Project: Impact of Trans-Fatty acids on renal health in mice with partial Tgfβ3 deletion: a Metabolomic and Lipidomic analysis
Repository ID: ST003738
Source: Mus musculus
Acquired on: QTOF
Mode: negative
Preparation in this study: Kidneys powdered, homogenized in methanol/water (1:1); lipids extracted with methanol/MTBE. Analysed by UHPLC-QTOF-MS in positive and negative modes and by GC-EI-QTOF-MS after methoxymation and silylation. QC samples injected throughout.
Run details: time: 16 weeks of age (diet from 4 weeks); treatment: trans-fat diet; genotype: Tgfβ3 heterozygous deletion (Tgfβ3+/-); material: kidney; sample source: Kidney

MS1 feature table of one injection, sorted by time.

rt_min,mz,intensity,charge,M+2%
16.55,964.462,1.6e3,-,-
16.55,862.528,1.2e3,-,-
16.55,955.509,1.2e3,1,-
16.55,1032.450,8.6e2,1,-
16.57,946.588,2.6e3,1,-
16.57,948.496,1.2e3,1,-
16.57,381.232,9.4e2,-,-
16.59,990.709,3.3e3,1,-
16.59,896.473,3.0e3,1,38
16.59,1000.510,1.2e3,-,-
16.59,852.654,1.2e3,-,-
16.59,938.933,1.1e3,-,-
16.59,932.513,1.0e3,-,-
16.59,57.951,9.8e2,-,-
16.59,762.537,9.3e2,-,-
16.60,895.469,2.7e3,-,-
16.60,887.548,2.2e3,-,-
16.60,880.509,1.7e3,-,-
16.60,963.459,1.4e3,-,-
16.62,924.590,2.2e3,-,-
16.62,965.466,8.9e2,1,-
16.64,954.507,1.9e3,-,-
16.69,888.546,1.0e3,-,-
16.70,163.924,1.9e3,-,-
16.70,122.931,1.1e3,-,-
16.72,748.398,1.5e3,-,-
16.72,729.473,1.1e3,-,-
16.72,117.930,1.0e3,-,-
16.74,844.650,2.4e3,1,-
16.74,948.592,2.3e3,1,-
16.74,352.859,1.8e3,-,-
16.74,695.546,9.4e2,-,-
16.74,738.369,9.2e2,-,-
16.75,798.645,1.5e3,-,-
16.75,845.551,1.1e3,-,-
16.75,872.681,8.8e2,-,-
16.77,753.490,2.5e3,1,-
16.77,799.416,2.5e3,-,-
16.77,729.560,1.4e3,-,-
16.79,780.493,2.1e3,-,-
